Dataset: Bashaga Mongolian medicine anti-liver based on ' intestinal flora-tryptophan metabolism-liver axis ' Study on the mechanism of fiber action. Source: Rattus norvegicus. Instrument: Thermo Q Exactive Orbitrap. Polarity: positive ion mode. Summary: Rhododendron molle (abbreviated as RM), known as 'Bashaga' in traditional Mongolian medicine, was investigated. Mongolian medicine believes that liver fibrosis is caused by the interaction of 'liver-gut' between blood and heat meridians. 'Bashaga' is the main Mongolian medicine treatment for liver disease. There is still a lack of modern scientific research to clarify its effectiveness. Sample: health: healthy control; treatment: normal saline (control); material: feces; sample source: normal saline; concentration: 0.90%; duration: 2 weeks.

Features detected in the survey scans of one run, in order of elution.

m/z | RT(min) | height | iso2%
401.2689 | 8.53 | 5.1e5 | -
400.2607 | 8.53 | 4.4e5 | -
286.2741 | 8.53 | 3.6e5 | -
371.2407 | 8.53 | 3.6e5 | -
499.3403 | 8.53 | 3.3e5 | -
331.2845 | 8.53 | 2.8e5 | -
191.1067 | 8.53 | 2.8e5 | -
433.3318 | 8.53 | 2.6e5 | -
130.1545 | 8.53 | 2.5e5 | -
422.2433 | 8.53 | 2.2e5 | -
151.0756 | 8.53 | 2.0e5 | -
156.0424 | 8.53 | 1.7e5 | -
120.5276 | 8.53 | 1.4e5 | -
113.5189 | 8.53 | 1.3e5 | -
205.1226 | 8.53 | 1.3e5 | -
131.1653 | 8.53 | 1.3e5 | -
188.9789 | 8.53 | 1.0e5 | -
422.2751 | 8.53 | 9.3e4 | -
345.2043 | 8.57 | 6.9e5 | -
775.4378 | 8.57 | 5.5e5 | -
132.0354 | 8.57 | 4.4e5 | -
125.0906 | 8.57 | 2.9e5 | -
776.5362 | 8.57 | 2.6e5 | -
395.2407 | 8.57 | 2.3e5 | -
305.2473 | 8.57 | 2.2e5 | -
229.2723 | 8.57 | 1.3e5 | -
157.9942 | 8.57 | 1.2e5 | -
121.0288 | 8.61 | 1.0e6 | -
394.1890 | 8.61 | 3.8e5 | -
355.1577 | 8.61 | 3.5e5 | -
327.2146 | 8.61 | 2.9e5 | -
413.3417 | 8.61 | 1.8e5 | -
233.2265 | 8.61 | 1.4e5 | -
453.3355 | 8.61 | 1.2e5 | -
173.0859 | 8.61 | 9.1e4 | -
344.2798 | 8.64 | 1.7e6 | -
338.2691 | 8.64 | 1.3e6 | -
353.1623 | 8.64 | 9.3e5 | -
212.1435 | 8.64 | 5.6e5 | -
392.1883 | 8.64 | 3.7e5 | -
732.5097 | 8.64 | 3.4e5 | -
395.2771 | 8.64 | 2.9e5 | -
326.1965 | 8.64 | 2.4e5 | -
322.2591 | 8.64 | 2.4e5 | -
142.9838 | 8.64 | 2.2e5 | -
326.2690 | 8.64 | 2.0e5 | -
251.2373 | 8.64 | 1.8e5 | -
187.1267 | 8.64 | 1.0e5 | -
323.2734 | 8.68 | 1.1e6 | -
515.2786 | 8.68 | 9.7e5 | -
409.3467 | 8.68 | 9.5e5 | -
149.1327 | 8.68 | 6.4e5 | -
263.2007 | 8.68 | 6.1e5 | -
249.1851 | 8.68 | 6.1e5 | -
647.4495 | 8.68 | 5.8e5 | -
649.4662 | 8.68 | 5.7e5 | -
163.1483 | 8.68 | 5.6e5 | -
195.1383 | 8.68 | 4.3e5 | -
645.4339 | 8.68 | 4.1e5 | -
108.5181 | 8.68 | 4.1e5 | -
205.1953 | 8.68 | 3.9e5 | -
223.1695 | 8.68 | 3.3e5 | -
487.3764 | 8.68 | 3.2e5 | -
151.1120 | 8.68 | 1.7e5 | -
797.4186 | 8.68 | 1.6e5 | -
863.5259 | 8.68 | 1.5e5 | -
110.5223 | 8.71 | 8.8e5 | -
437.3417 | 8.71 | 8.2e5 | -
688.4840 | 8.71 | 6.2e5 | -
411.3629 | 8.71 | 3.1e5 | -
355.2635 | 8.71 | 2.1e5 | -
456.3172 | 8.71 | 2.0e5 | -
495.3450 | 8.71 | 1.7e5 | -
185.9891 | 8.71 | 1.2e5 | -
182.0224 | 8.71 | 1.1e5 | -
163.9906 | 8.71 | 1.0e5 | -
200.2561 | 8.71 | 9.2e4 | -
483.3450 | 8.75 | 6.9e5 | -
493.3141 | 8.75 | 6.2e5 | -
524.3713 | 8.75 | 4.4e5 | -
413.3054 | 8.75 | 1.5e5 | -
329.2689 | 8.75 | 1.5e5 | -
160.9838 | 8.75 | 1.4e5 | -
473.3632 | 8.75 | 1.4e5 | -
100.9572 | 8.75 | 1.3e5 | -
228.0077 | 8.75 | 1.3e5 | -
644.4580 | 8.79 | 1.0e6 | -
114.1282 | 8.79 | 2.0e5 | -
157.9887 | 8.79 | 1.6e5 | -
375.2283 | 8.79 | 1.1e5 | -
208.0210 | 8.79 | 1.1e5 | -
490.3091 | 8.79 | 9.9e4 | -
441.2616 | 8.82 | 1.3e6 | -
399.3263 | 8.82 | 1.1e6 | -
335.2580 | 8.82 | 1.0e6 | -
261.2215 | 8.82 | 1.0e6 | -
403.2462 | 8.82 | 9.6e5 | -
443.3162 | 8.82 | 7.6e5 | -
504.3063 | 8.82 | 4.2e5 | -
327.2513 | 8.82 | 3.6e5 | -
